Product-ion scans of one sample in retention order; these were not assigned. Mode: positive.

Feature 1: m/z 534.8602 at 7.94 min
{111.0407, 63}|{133.0855, 67}|{263.1500, 60}|{311.2931, 1000}|{312.2956, 162}|{523.8618, 442}|{524.3671, 261}|{525.3611, 60}|{526.3391, 209}|{526.8412, 184}|{527.3467, 80}|{532.3752, 542}|{532.8754, 331}|{534.8527, 850}

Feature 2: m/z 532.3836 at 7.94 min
{311.2933, 1000}|{312.2945, 241}|{313.3023, 68}|{504.3409, 48}|{523.8597, 194}|{524.3649, 164}|{524.8679, 85}|{525.3574, 51}|{525.3876, 49}|{525.8769, 65}|{526.3376, 306}|{526.8391, 238}|{528.3526, 51}|{529.3781, 51}

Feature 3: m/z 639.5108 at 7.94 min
{127.1485, 296}|{133.0843, 913}|{157.0982, 244}|{177.1122, 722}|{221.1359, 513}|{265.1642, 244}|{311.2883, 252}|{313.3101, 1000}|{315.7012, 244}|{353.2207, 270}|{357.3339, 696}|{415.2489, 313}|{636.4423, 252}|{639.5026, 896}

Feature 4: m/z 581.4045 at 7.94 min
{133.0841, 67}|{177.1080, 62}|{311.2936, 1000}|{312.2971, 266}|{313.3005, 81}|{569.9036, 159}|{570.4066, 132}|{570.9136, 74}|{572.3817, 74}|{572.8876, 68}|{578.4182, 534}|{578.9178, 649}|{579.4200, 266}|{581.3967, 426}

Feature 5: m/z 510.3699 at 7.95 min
{311.2928, 1000}|{312.2964, 393}|{321.1220, 77}|{427.3356, 170}|{428.3478, 75}|{429.3346, 58}|{501.8502, 320}|{502.3503, 365}|{502.8499, 100}|{504.3278, 230}|{504.8289, 143}|{505.3333, 110}|{507.2945, 78}|{507.8627, 67}

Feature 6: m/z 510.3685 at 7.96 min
{311.2939, 612}|{312.2953, 175}|{427.3370, 1000}|{428.3398, 456}|{429.3414, 164}|{501.8507, 448}|{502.3494, 131}|{503.8575, 93}|{504.3282, 240}|{504.8300, 158}|{507.2972, 109}|{507.3594, 107}|{507.4021, 101}|{510.3625, 161}

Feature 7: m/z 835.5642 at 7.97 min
{141.1104, 63}|{150.9791, 60}|{173.1547, 72}|{177.1286, 60}|{195.0672, 75}|{331.1681, 60}|{337.1648, 60}|{350.1784, 66}|{412.2150, 63}|{491.3042, 69}|{612.9062, 66}|{775.5377, 75}|{833.4999, 90}|{835.5524, 1000}

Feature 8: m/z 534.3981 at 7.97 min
{133.0854, 52}|{177.1101, 23}|{311.2935, 1000}|{312.2966, 228}|{313.2986, 49}|{377.2115, 23}|{525.8782, 249}|{526.3804, 170}|{526.8853, 42}|{527.3884, 81}|{528.3544, 124}|{528.8542, 73}|{532.8859, 36}|{534.3920, 556}

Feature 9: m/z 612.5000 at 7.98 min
{133.0857, 143}|{177.1111, 124}|{221.1344, 95}|{269.2824, 63}|{283.2632, 116}|{284.2617, 63}|{313.3089, 70}|{327.1864, 71}|{371.2285, 89}|{529.2736, 106}|{595.4769, 729}|{596.4836, 224}|{597.4797, 119}|{612.5038, 1000}

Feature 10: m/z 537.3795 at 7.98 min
{133.0853, 33}|{177.1101, 38}|{311.2935, 1000}|{312.2967, 255}|{313.2984, 60}|{525.8783, 247}|{526.3792, 160}|{528.3550, 158}|{528.8555, 62}|{529.3613, 31}|{534.3918, 306}|{534.8931, 381}|{535.3966, 168}|{537.3715, 480}

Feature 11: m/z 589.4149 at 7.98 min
{175.1311, 448}|{183.1401, 414}|{210.1134, 431}|{221.1363, 362}|{313.2931, 414}|{396.2504, 414}|{452.7602, 379}|{493.4106, 1000}|{538.8403, 414}|{540.4014, 431}|{555.3718, 448}|{561.3947, 397}|{581.9149, 379}|{586.8171, 362}

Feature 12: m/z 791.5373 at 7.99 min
{123.0805, 59}|{239.1419, 47}|{365.1421, 49}|{427.3489, 94}|{471.3625, 52}|{529.2561, 81}|{529.2740, 79}|{598.9290, 52}|{635.4456, 54}|{650.2656, 54}|{724.4803, 49}|{754.0697, 59}|{784.7859, 49}|{791.5286, 1000}

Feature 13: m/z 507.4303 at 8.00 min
{117.0879, 76}|{133.0852, 326}|{177.1105, 182}|{221.1372, 102}|{225.2574, 91}|{265.1644, 96}|{283.1763, 331}|{311.2938, 326}|{312.3008, 96}|{313.3083, 132}|{427.3391, 1000}|{428.3424, 231}|{463.3993, 105}|{507.4231, 439}

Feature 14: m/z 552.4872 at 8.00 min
{133.0855, 69}|{177.1110, 76}|{269.0981, 69}|{283.1751, 79}|{311.2904, 140}|{312.2956, 74}|{313.3108, 137}|{327.1995, 102}|{357.3330, 76}|{427.3354, 204}|{471.3640, 69}|{507.4219, 242}|{508.4139, 74}|{552.4827, 1000}

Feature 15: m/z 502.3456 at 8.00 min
{124.9869, 45}|{133.0837, 143}|{141.9879, 50}|{146.0895, 43}|{177.1119, 73}|{195.1188, 138}|{221.1394, 76}|{223.1424, 45}|{311.2915, 633}|{312.2961, 97}|{405.3552, 1000}|{406.3608, 337}|{422.3788, 84}|{459.2687, 52}

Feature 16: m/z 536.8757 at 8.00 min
{133.0846, 98}|{199.1264, 218}|{311.2924, 1000}|{312.2975, 400}|{525.8748, 246}|{526.3795, 137}|{527.3761, 130}|{528.3589, 119}|{528.8481, 130}|{531.8950, 133}|{533.4083, 116}|{534.3920, 488}|{534.8958, 221}|{536.8689, 526}

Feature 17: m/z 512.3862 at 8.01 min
{311.2917, 1000}|{312.2963, 267}|{377.2303, 67}|{427.3343, 67}|{428.3459, 63}|{503.8637, 453}|{504.3685, 169}|{504.8661, 194}|{506.3399, 235}|{506.8408, 88}|{509.2999, 78}|{509.4588, 282}|{510.3896, 84}|{510.4567, 127}

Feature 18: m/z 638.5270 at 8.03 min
{111.1146, 43}|{133.0835, 97}|{177.1104, 74}|{219.1186, 30}|{221.1369, 71}|{265.1641, 38}|{339.3254, 35}|{371.2282, 86}|{383.3546, 41}|{559.4209, 43}|{621.4914, 554}|{622.4940, 302}|{623.5034, 52}|{638.5186, 1000}

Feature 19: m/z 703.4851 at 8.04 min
{175.1284, 750}|{189.1071, 688}|{229.2209, 688}|{282.2784, 875}|{283.2632, 781}|{373.0984, 750}|{397.3037, 719}|{405.2650, 750}|{418.9955, 844}|{513.3596, 688}|{644.0948, 719}|{700.5882, 969}|{701.4886, 688}|{701.5940, 1000}

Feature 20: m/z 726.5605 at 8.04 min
{109.0987, 76}|{308.7314, 102}|{337.1145, 112}|{340.3340, 89}|{365.1397, 95}|{370.2275, 79}|{445.3829, 79}|{507.3053, 79}|{654.8871, 79}|{709.5416, 359}|{710.5533, 99}|{711.5591, 82}|{724.4686, 99}|{726.5705, 1000}

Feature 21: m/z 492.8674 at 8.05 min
{115.1110, 393}|{173.1531, 496}|{214.1562, 259}|{231.1911, 353}|{243.1759, 333}|{289.2330, 283}|{298.7390, 225}|{481.8687, 868}|{482.3702, 469}|{482.8705, 281}|{484.3484, 1000}|{484.8475, 399}|{485.3495, 270}|{490.3806, 462}

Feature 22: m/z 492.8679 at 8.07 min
{115.1110, 355}|{117.0902, 172}|{173.1526, 485}|{214.1541, 298}|{231.1951, 226}|{243.1737, 298}|{481.8708, 878}|{482.3706, 471}|{482.8694, 198}|{484.3470, 846}|{484.8474, 480}|{490.3855, 229}|{490.8831, 184}|{492.8618, 1000}

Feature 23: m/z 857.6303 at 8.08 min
{133.0849, 59}|{177.1126, 61}|{221.1422, 69}|{303.1536, 59}|{311.2923, 1000}|{312.2978, 181}|{354.2190, 54}|{397.3138, 56}|{420.4089, 59}|{423.2509, 64}|{573.3142, 108}|{851.8544, 54}|{853.5427, 74}|{854.5281, 83}

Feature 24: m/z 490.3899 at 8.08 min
{115.1112, 200}|{173.1524, 420}|{214.1534, 119}|{231.1946, 194}|{233.1730, 103}|{243.1750, 132}|{269.7196, 132}|{298.7384, 116}|{481.8715, 1000}|{482.3717, 444}|{482.8728, 152}|{484.3471, 593}|{484.8492, 259}|{490.3839, 238}

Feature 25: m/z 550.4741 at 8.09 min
{125.1304, 26}|{133.0857, 100}|{177.1107, 95}|{195.1214, 34}|{221.1352, 68}|{283.1743, 240}|{339.3250, 66}|{450.3846, 44}|{466.4012, 30}|{471.3645, 246}|{472.3627, 43}|{533.4399, 1000}|{534.4432, 405}|{535.4500, 114}

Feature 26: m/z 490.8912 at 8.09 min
{115.1109, 331}|{117.0904, 154}|{173.1526, 541}|{214.1541, 257}|{231.1944, 226}|{243.1750, 200}|{272.1964, 184}|{289.2352, 168}|{481.8717, 950}|{482.3716, 665}|{482.8737, 237}|{484.3474, 1000}|{484.8489, 368}|{485.3496, 182}

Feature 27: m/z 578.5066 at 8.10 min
{142.9419, 75}|{177.1111, 94}|{283.1751, 147}|{311.2936, 112}|{312.3108, 84}|{327.2027, 112}|{328.2385, 84}|{436.7759, 88}|{533.4427, 253}|{534.4366, 172}|{575.3120, 94}|{575.3991, 78}|{576.3942, 81}|{578.4992, 1000}

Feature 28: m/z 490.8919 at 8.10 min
{115.1105, 259}|{117.0906, 195}|{173.1526, 506}|{214.1560, 198}|{231.1944, 180}|{243.1766, 260}|{269.7181, 184}|{272.1955, 241}|{289.2344, 157}|{481.8707, 1000}|{482.3717, 659}|{482.8729, 204}|{484.3474, 733}|{484.8505, 335}

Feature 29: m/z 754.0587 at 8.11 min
{115.0740, 34}|{115.1111, 64}|{117.0901, 66}|{173.1536, 164}|{231.1965, 43}|{743.0555, 77}|{743.5460, 53}|{750.4198, 50}|{750.5240, 39}|{751.5739, 936}|{752.0750, 1000}|{752.2150, 38}|{752.4909, 51}|{754.0517, 697}

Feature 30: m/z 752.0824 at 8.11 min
{115.1106, 147}|{117.0912, 73}|{173.1526, 152}|{231.1927, 43}|{743.5543, 59}|{744.0665, 46}|{748.0194, 85}|{748.5267, 151}|{749.4004, 107}|{749.5279, 66}|{750.0090, 73}|{750.4088, 67}|{750.5132, 123}|{752.0757, 1000}

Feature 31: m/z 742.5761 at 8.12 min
{115.1104, 50}|{117.0897, 28}|{173.1520, 89}|{175.1308, 42}|{214.1558, 57}|{231.1947, 32}|{233.1738, 28}|{243.1731, 25}|{311.2936, 1000}|{312.2972, 179}|{313.2989, 25}|{725.5374, 123}|{726.5461, 87}|{742.5658, 778}

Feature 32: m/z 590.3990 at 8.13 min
{133.0834, 81}|{280.2612, 111}|{283.1837, 134}|{299.2892, 140}|{311.2905, 81}|{493.4099, 688}|{494.4126, 274}|{510.4369, 1000}|{511.4394, 606}|{515.3879, 186}|{552.9195, 85}|{577.4651, 117}|{587.4316, 88}|{588.4169, 91}

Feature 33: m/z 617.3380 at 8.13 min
{137.0984, 405}|{195.1810, 351}|{214.1558, 419}|{221.0713, 459}|{226.9660, 351}|{237.0667, 419}|{239.0831, 473}|{241.1044, 365}|{309.1230, 446}|{497.3831, 1000}|{498.3807, 432}|{537.3723, 338}|{537.4538, 338}|{538.4739, 797}

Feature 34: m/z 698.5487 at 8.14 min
{115.0761, 40}|{133.0850, 27}|{177.1126, 37}|{311.2924, 1000}|{312.2957, 203}|{313.2957, 56}|{603.4461, 32}|{617.3297, 42}|{618.3439, 29}|{681.5104, 162}|{682.5131, 70}|{694.5079, 39}|{695.5353, 29}|{698.5402, 748}

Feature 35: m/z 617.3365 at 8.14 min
{142.9364, 76}|{195.0577, 68}|{239.0900, 81}|{409.2491, 57}|{497.3868, 172}|{513.3666, 68}|{537.3828, 70}|{537.4399, 74}|{538.3787, 83}|{538.4613, 161}|{539.4703, 72}|{615.3120, 57}|{615.4341, 59}|{617.3293, 1000}

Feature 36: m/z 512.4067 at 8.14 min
{124.1171, 305}|{133.0823, 292}|{141.1646, 361}|{161.1080, 305}|{173.1581, 305}|{177.0887, 319}|{197.2193, 292}|{221.1333, 292}|{284.1755, 347}|{301.2078, 292}|{362.2188, 375}|{487.7802, 319}|{493.4025, 1000}|{494.3999, 333}

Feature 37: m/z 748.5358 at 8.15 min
{115.1113, 248}|{173.1523, 563}|{214.1544, 286}|{233.1718, 220}|{269.7183, 447}|{289.2368, 170}|{291.2072, 154}|{298.7399, 189}|{299.2368, 255}|{405.3214, 207}|{740.0226, 233}|{743.0566, 333}|{743.5656, 233}|{748.5267, 1000}

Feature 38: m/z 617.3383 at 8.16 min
{239.0840, 91}|{265.1500, 64}|{280.1912, 86}|{311.2930, 118}|{497.3837, 70}|{498.3802, 129}|{513.3789, 78}|{537.4364, 113}|{538.4578, 75}|{566.3704, 72}|{572.4241, 99}|{587.1927, 70}|{615.4280, 142}|{617.3306, 1000}

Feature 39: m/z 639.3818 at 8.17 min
{311.2924, 299}|{340.3321, 72}|{515.3855, 228}|{516.3917, 102}|{539.4329, 81}|{554.4583, 126}|{559.4152, 1000}|{560.4189, 533}|{561.4225, 174}|{586.4269, 87}|{586.9229, 75}|{594.4341, 93}|{621.4979, 135}|{635.7061, 84}

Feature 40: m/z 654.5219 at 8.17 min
{133.0844, 40}|{149.1329, 23}|{221.1361, 28}|{283.2613, 34}|{309.2781, 31}|{311.2929, 1000}|{312.2965, 230}|{313.3003, 37}|{337.0970, 61}|{443.3777, 28}|{637.4885, 222}|{638.4901, 122}|{639.4979, 36}|{654.5135, 609}

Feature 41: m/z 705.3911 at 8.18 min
{133.0801, 171}|{177.1109, 139}|{221.1414, 129}|{239.0851, 132}|{365.1341, 533}|{366.1349, 157}|{585.4315, 624}|{586.4398, 139}|{601.4296, 118}|{694.9915, 275}|{695.4967, 164}|{696.0016, 209}|{697.4534, 139}|{703.5001, 1000}

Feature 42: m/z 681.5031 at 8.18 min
{133.0862, 85}|{177.1098, 79}|{311.2909, 92}|{337.1049, 104}|{365.1327, 284}|{366.1381, 66}|{559.4119, 175}|{598.4879, 85}|{599.4897, 98}|{603.4450, 257}|{604.4452, 117}|{672.9733, 64}|{673.4830, 67}|{681.4937, 1000}

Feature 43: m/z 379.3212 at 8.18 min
{133.1056, 54}|{138.1315, 59}|{139.0021, 54}|{145.0998, 56}|{153.1216, 54}|{179.1770, 62}|{205.1971, 54}|{257.2490, 68}|{271.2352, 56}|{272.3004, 56}|{272.9208, 59}|{300.1700, 54}|{357.1999, 56}|{379.3170, 1000}

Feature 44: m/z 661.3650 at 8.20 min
{133.0841, 65}|{142.9377, 38}|{177.1106, 53}|{221.1366, 47}|{265.1646, 41}|{541.4061, 147}|{542.4032, 42}|{581.4612, 41}|{582.5004, 54}|{650.9620, 97}|{651.4700, 89}|{651.9697, 47}|{659.4745, 266}|{661.3567, 1000}

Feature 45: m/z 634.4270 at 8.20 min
{117.0896, 141}|{179.1211, 97}|{311.2952, 199}|{421.8327, 101}|{537.4346, 433}|{537.5072, 90}|{538.4451, 155}|{554.4609, 1000}|{555.4645, 375}|{556.4838, 101}|{559.4160, 408}|{631.4871, 90}|{631.9121, 97}|{632.4208, 123}

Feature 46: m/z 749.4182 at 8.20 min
{115.1112, 418}|{117.0896, 219}|{173.1535, 722}|{231.1968, 506}|{233.1742, 219}|{243.1754, 304}|{269.7187, 382}|{298.7390, 239}|{585.4445, 212}|{629.4548, 1000}|{630.4618, 506}|{648.4682, 173}|{743.0585, 212}|{744.0637, 193}

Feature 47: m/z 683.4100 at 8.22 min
{215.1200, 37}|{233.1721, 42}|{559.4209, 225}|{560.4125, 45}|{583.4842, 53}|{599.4891, 49}|{600.4891, 37}|{601.4962, 56}|{603.4445, 1000}|{604.4461, 383}|{605.4465, 70}|{614.9505, 33}|{655.4933, 36}|{681.4949, 39}

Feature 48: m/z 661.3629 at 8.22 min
{133.0866, 50}|{195.0597, 51}|{239.0870, 110}|{265.1012, 52}|{541.4048, 226}|{542.4103, 95}|{543.4129, 79}|{581.4667, 84}|{582.4929, 130}|{650.9642, 84}|{651.4672, 110}|{653.4456, 52}|{659.4835, 130}|{661.3535, 1000}

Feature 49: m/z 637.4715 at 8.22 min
{124.0788, 67}|{133.0836, 163}|{177.1130, 117}|{325.1920, 49}|{554.4618, 266}|{555.4570, 115}|{559.4183, 876}|{560.4202, 272}|{561.4194, 49}|{628.9558, 229}|{629.4578, 97}|{631.4343, 73}|{631.9276, 69}|{637.4681, 1000}

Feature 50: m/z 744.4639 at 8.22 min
{173.1513, 135}|{175.1304, 44}|{214.1513, 44}|{231.1936, 49}|{233.1742, 47}|{243.1779, 59}|{269.7173, 41}|{619.4192, 44}|{629.4583, 135}|{647.4697, 1000}|{648.4714, 392}|{649.4746, 127}|{663.4362, 65}|{740.5345, 42}

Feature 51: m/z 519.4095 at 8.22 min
{115.1103, 226}|{173.1541, 361}|{269.7153, 212}|{272.1964, 192}|{298.7385, 212}|{311.2911, 308}|{312.2966, 250}|{327.7621, 192}|{505.4060, 202}|{510.8887, 885}|{511.3930, 1000}|{511.8888, 332}|{513.3657, 553}|{519.4066, 832}

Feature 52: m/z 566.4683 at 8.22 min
{143.1023, 32}|{157.1182, 32}|{189.1264, 32}|{229.2121, 33}|{273.2069, 40}|{311.2926, 1000}|{312.2964, 229}|{519.8773, 36}|{520.4042, 49}|{528.3878, 49}|{549.4340, 276}|{550.4277, 98}|{551.4362, 39}|{566.4640, 109}

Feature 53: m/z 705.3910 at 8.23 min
{142.9370, 18}|{195.0586, 19}|{239.0858, 25}|{265.1003, 17}|{365.1339, 48}|{366.1378, 30}|{541.4105, 21}|{585.4330, 201}|{586.4338, 70}|{603.4370, 17}|{604.4426, 27}|{625.4814, 21}|{626.5191, 28}|{705.3823, 1000}

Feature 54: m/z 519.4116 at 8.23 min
{115.1096, 129}|{173.1529, 231}|{175.1307, 91}|{214.1533, 119}|{231.1926, 104}|{243.1801, 129}|{298.7379, 166}|{311.2923, 480}|{467.8081, 110}|{510.8912, 1000}|{511.3922, 667}|{511.8951, 262}|{513.3713, 403}|{513.8719, 229}

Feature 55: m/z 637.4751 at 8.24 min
{131.0707, 77}|{133.0854, 73}|{166.0922, 51}|{177.1099, 91}|{215.1251, 101}|{311.2993, 58}|{554.4533, 99}|{555.4609, 52}|{559.4183, 356}|{560.4228, 92}|{628.9481, 65}|{629.4714, 58}|{634.4431, 51}|{637.4683, 1000}

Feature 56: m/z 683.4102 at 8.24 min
{195.1504, 59}|{311.3008, 96}|{337.0984, 82}|{366.1357, 72}|{397.2177, 104}|{399.2243, 51}|{415.2353, 70}|{415.2830, 57}|{495.8624, 49}|{599.4887, 61}|{600.4863, 68}|{603.4428, 1000}|{604.4465, 400}|{605.4521, 78}

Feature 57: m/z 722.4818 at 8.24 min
{89.0579, 70}|{117.0918, 76}|{396.2466, 70}|{469.2384, 115}|{508.2644, 73}|{625.4800, 140}|{626.5145, 188}|{626.5811, 101}|{627.5294, 95}|{642.5154, 1000}|{643.5112, 314}|{644.5220, 120}|{647.4705, 106}|{717.5138, 78}

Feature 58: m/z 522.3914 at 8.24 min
{115.1116, 194}|{173.1525, 389}|{231.1940, 173}|{272.1971, 176}|{311.2922, 1000}|{312.2957, 286}|{510.8888, 777}|{511.3925, 588}|{511.8954, 191}|{513.3674, 588}|{513.8699, 315}|{514.3679, 168}|{519.4039, 475}|{519.9079, 472}

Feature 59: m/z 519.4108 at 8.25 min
{115.1110, 105}|{173.1529, 298}|{214.1544, 88}|{231.1944, 129}|{269.7200, 122}|{272.1950, 93}|{298.7374, 112}|{311.2923, 148}|{510.8904, 1000}|{511.3927, 688}|{511.8936, 234}|{513.3702, 304}|{513.8694, 194}|{519.4039, 720}

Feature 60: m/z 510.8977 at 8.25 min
{115.1110, 422}|{117.0907, 365}|{173.1524, 1000}|{214.1530, 204}|{231.1942, 386}|{233.1721, 211}|{243.1756, 302}|{251.1857, 157}|{269.7196, 386}|{270.2184, 157}|{289.2343, 178}|{291.2133, 199}|{298.7381, 260}|{510.8921, 766}

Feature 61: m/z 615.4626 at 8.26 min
{89.0597, 370}|{117.0913, 609}|{122.0614, 283}|{124.0799, 304}|{133.0858, 1000}|{177.1130, 489}|{268.0083, 315}|{300.2872, 511}|{349.1892, 359}|{421.2384, 380}|{606.9380, 772}|{607.4396, 739}|{607.9427, 315}|{612.4495, 348}

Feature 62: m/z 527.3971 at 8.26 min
{115.1089, 116}|{133.0902, 76}|{155.0639, 76}|{243.1864, 76}|{265.1727, 71}|{328.1789, 79}|{362.7336, 71}|{486.8396, 122}|{524.1276, 68}|{524.3586, 875}|{524.8632, 1000}|{525.3610, 490}|{525.8593, 292}|{527.3899, 470}

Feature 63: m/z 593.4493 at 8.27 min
{131.0725, 22}|{132.0750, 17}|{133.0847, 49}|{177.1109, 31}|{524.3576, 20}|{525.2751, 18}|{584.9235, 150}|{585.4326, 86}|{585.9323, 44}|{587.4083, 35}|{588.4111, 26}|{591.3561, 17}|{591.9330, 17}|{593.4407, 1000}

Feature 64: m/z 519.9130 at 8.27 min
{115.1111, 168}|{117.0892, 128}|{173.1528, 377}|{214.1531, 114}|{231.1938, 139}|{243.1756, 101}|{269.7184, 160}|{298.7391, 96}|{510.8902, 1000}|{511.3930, 778}|{511.8942, 195}|{513.3681, 355}|{513.8713, 246}|{519.9070, 364}

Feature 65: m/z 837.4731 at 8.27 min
{239.0866, 33}|{244.1640, 34}|{271.1075, 35}|{271.1533, 50}|{302.2127, 37}|{357.2863, 34}|{439.3297, 33}|{717.5126, 303}|{718.5120, 171}|{735.5322, 44}|{736.5215, 139}|{737.5143, 60}|{749.3959, 42}|{837.4612, 1000}

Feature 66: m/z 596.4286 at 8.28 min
{133.0871, 219}|{177.1142, 93}|{333.1861, 75}|{419.2193, 75}|{461.2561, 75}|{584.9239, 273}|{585.4306, 200}|{585.9261, 98}|{587.4061, 84}|{587.9092, 135}|{593.4406, 1000}|{593.9420, 860}|{594.4464, 439}|{594.5190, 95}

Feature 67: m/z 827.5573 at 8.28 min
{177.1098, 83}|{269.7180, 94}|{302.8939, 102}|{305.1333, 91}|{306.1274, 91}|{311.2862, 106}|{425.7536, 87}|{637.1089, 94}|{730.5667, 1000}|{731.5726, 468}|{732.5778, 215}|{735.5181, 577}|{736.5363, 87}|{745.4408, 91}

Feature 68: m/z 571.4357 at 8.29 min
{124.0781, 34}|{133.0855, 55}|{177.1110, 48}|{274.1932, 33}|{525.2950, 37}|{540.9186, 35}|{562.9156, 255}|{563.4118, 146}|{563.9202, 39}|{565.3891, 80}|{565.8977, 37}|{568.8807, 33}|{569.4460, 50}|{571.4285, 1000}

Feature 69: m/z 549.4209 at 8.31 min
{111.0720, 54}|{133.0840, 198}|{221.1361, 89}|{227.1277, 58}|{245.1373, 63}|{317.7051, 55}|{414.7558, 53}|{540.9006, 381}|{541.4006, 242}|{541.9006, 78}|{543.3792, 131}|{543.8848, 71}|{547.4280, 57}|{549.4142, 1000}

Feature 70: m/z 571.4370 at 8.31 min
{133.0858, 627}|{215.1664, 325}|{241.1968, 277}|{337.0977, 422}|{377.2109, 301}|{425.3311, 397}|{509.9281, 277}|{554.3458, 277}|{562.9075, 747}|{563.4141, 1000}|{563.9148, 518}|{564.4321, 289}|{565.4006, 446}|{569.3953, 349}

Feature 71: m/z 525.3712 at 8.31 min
{115.1107, 131}|{173.1525, 251}|{214.1526, 118}|{231.1946, 114}|{243.1753, 159}|{272.1967, 124}|{513.3683, 328}|{513.8702, 374}|{514.3735, 263}|{521.8820, 627}|{522.3832, 1000}|{522.8860, 560}|{523.3851, 145}|{525.3638, 474}

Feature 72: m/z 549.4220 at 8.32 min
{124.0774, 55}|{133.0851, 62}|{310.1832, 37}|{317.7040, 41}|{414.7445, 37}|{511.3976, 51}|{524.3875, 43}|{540.9021, 320}|{541.3999, 199}|{541.9061, 87}|{542.4048, 41}|{543.3746, 165}|{546.4093, 55}|{549.4138, 1000}

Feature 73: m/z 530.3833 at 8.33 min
{133.0857, 483}|{392.7411, 171}|{393.7495, 171}|{511.3941, 155}|{518.8889, 538}|{519.3926, 549}|{519.8937, 218}|{521.3644, 420}|{521.8664, 373}|{522.3646, 150}|{527.4023, 1000}|{527.9022, 819}|{528.4074, 360}|{530.3793, 814}

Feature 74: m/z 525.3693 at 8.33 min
{115.1105, 208}|{173.1532, 281}|{214.1531, 256}|{243.1738, 171}|{513.3681, 282}|{513.8721, 498}|{514.3713, 243}|{518.8912, 485}|{519.3918, 460}|{521.8831, 482}|{522.3848, 1000}|{522.8857, 649}|{523.3884, 183}|{525.3618, 652}

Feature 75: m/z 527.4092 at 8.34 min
{102.0691, 45}|{124.0791, 62}|{133.0848, 72}|{493.3929, 50}|{518.8878, 731}|{519.3932, 337}|{519.8910, 99}|{521.3654, 167}|{521.8685, 90}|{524.3591, 710}|{524.8619, 714}|{525.3619, 237}|{525.8615, 90}|{527.4021, 1000}

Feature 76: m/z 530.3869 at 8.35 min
{102.0656, 97}|{133.0847, 93}|{221.1393, 115}|{518.8887, 433}|{519.3928, 463}|{519.8880, 183}|{520.3984, 111}|{521.3639, 343}|{521.8673, 176}|{522.3618, 95}|{527.4019, 575}|{527.9000, 1000}|{528.4077, 239}|{530.3827, 704}

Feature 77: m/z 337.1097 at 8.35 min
{107.9638, 957}|{121.1013, 1000}|{335.1890, 826}

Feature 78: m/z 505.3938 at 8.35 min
{117.0890, 108}|{173.1532, 190}|{176.1353, 108}|{233.1752, 209}|{292.2177, 125}|{362.2314, 88}|{370.7354, 140}|{488.8718, 91}|{496.8767, 1000}|{497.3795, 479}|{497.8827, 200}|{499.3534, 226}|{500.3602, 91}|{505.3887, 729}

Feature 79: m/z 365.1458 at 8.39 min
{114.9545, 649}|{207.0953, 541}|{217.0427, 568}|{243.0979, 1000}|{285.2724, 595}|{341.2581, 595}|{349.2596, 595}|{363.1728, 568}

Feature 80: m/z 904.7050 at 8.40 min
{117.0875, 24}|{133.0877, 63}|{175.1330, 34}|{177.1084, 36}|{251.2262, 26}|{635.3808, 30}|{887.6683, 57}|{888.6833, 48}|{896.5861, 26}|{901.0923, 35}|{901.5639, 27}|{901.6679, 25}|{902.6491, 32}|{904.6945, 1000}

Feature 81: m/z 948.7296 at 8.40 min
{133.0870, 62}|{173.1582, 58}|{174.1354, 49}|{174.1564, 49}|{175.1338, 64}|{191.1083, 47}|{269.7215, 60}|{270.7118, 53}|{284.2696, 49}|{311.2920, 62}|{481.2513, 64}|{945.6367, 122}|{946.6958, 96}|{948.7195, 1000}

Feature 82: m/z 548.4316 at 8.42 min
{115.1110, 97}|{173.1534, 185}|{231.1927, 87}|{298.7396, 101}|{301.2163, 56}|{356.7815, 51}|{539.9147, 422}|{540.4131, 393}|{540.9137, 171}|{541.4207, 57}|{542.3843, 246}|{542.8945, 137}|{543.3986, 53}|{548.4257, 1000}

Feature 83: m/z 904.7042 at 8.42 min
{117.0875, 63}|{131.0648, 77}|{159.1056, 40}|{184.8877, 61}|{209.1491, 38}|{217.1484, 43}|{291.2201, 42}|{429.2892, 40}|{454.2718, 38}|{563.3467, 38}|{572.8240, 38}|{582.7498, 43}|{887.6769, 42}|{904.6931, 1000}

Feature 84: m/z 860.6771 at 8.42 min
{115.1081, 36}|{133.0870, 50}|{175.1416, 39}|{183.1778, 36}|{227.2027, 70}|{233.1751, 59}|{298.7390, 38}|{301.7119, 46}|{330.2351, 38}|{843.6376, 102}|{844.6435, 59}|{854.4911, 44}|{858.6589, 106}|{860.6658, 1000}

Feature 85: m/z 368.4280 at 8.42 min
{129.0582, 66}|{147.1198, 60}|{159.0103, 60}|{166.9953, 79}|{227.1218, 60}|{243.2206, 82}|{268.2639, 76}|{284.0114, 73}|{284.2460, 69}|{366.1360, 385}|{368.4238, 1000}

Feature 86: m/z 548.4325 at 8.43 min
{115.1107, 105}|{117.0895, 72}|{173.1523, 243}|{231.1943, 114}|{233.1739, 91}|{269.7159, 97}|{299.2403, 70}|{327.7619, 72}|{539.9114, 525}|{540.4133, 376}|{540.9177, 169}|{542.3896, 178}|{542.8932, 94}|{548.4254, 1000}

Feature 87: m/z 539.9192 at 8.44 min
{115.1101, 671}|{117.0913, 416}|{173.1522, 1000}|{185.1332, 276}|{214.1564, 233}|{231.1951, 735}|{233.1747, 308}|{241.2036, 281}|{269.7149, 476}|{270.7151, 249}|{298.7366, 411}|{299.2426, 265}|{327.7664, 243}|{405.3135, 352}

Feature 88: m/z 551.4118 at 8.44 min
{115.1101, 210}|{173.1528, 556}|{231.1943, 252}|{269.7165, 183}|{298.7374, 258}|{539.9128, 822}|{540.4133, 675}|{540.9162, 427}|{542.3912, 498}|{542.8950, 432}|{543.3939, 196}|{548.4273, 756}|{548.9275, 1000}|{549.4312, 532}

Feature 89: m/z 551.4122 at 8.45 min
{115.1110, 219}|{117.0902, 141}|{173.1531, 455}|{231.1949, 152}|{243.1748, 141}|{539.9128, 612}|{540.4139, 613}|{540.9162, 277}|{542.3894, 457}|{542.8912, 267}|{548.4252, 643}|{548.9268, 749}|{549.4284, 463}|{551.4056, 1000}

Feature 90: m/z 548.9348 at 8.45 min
{115.1113, 147}|{117.0904, 64}|{173.1523, 316}|{231.1955, 100}|{233.1716, 111}|{269.7173, 122}|{298.7393, 93}|{539.9134, 1000}|{540.4155, 418}|{540.9149, 197}|{542.3911, 244}|{542.8912, 161}|{543.3940, 104}|{548.9282, 610}

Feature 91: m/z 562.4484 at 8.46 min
{100.0914, 72}|{115.1136, 93}|{347.2776, 93}|{539.9104, 85}|{551.3799, 88}|{553.9316, 126}|{554.4319, 121}|{554.9285, 124}|{559.3556, 137}|{559.3936, 278}|{559.4421, 111}|{559.8920, 150}|{560.3837, 101}|{562.4421, 1000}

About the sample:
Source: Homo sapiens
Mass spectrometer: maXis
Study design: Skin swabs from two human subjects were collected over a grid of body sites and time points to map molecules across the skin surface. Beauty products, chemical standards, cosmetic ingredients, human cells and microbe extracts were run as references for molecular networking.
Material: skin swab
Dataset: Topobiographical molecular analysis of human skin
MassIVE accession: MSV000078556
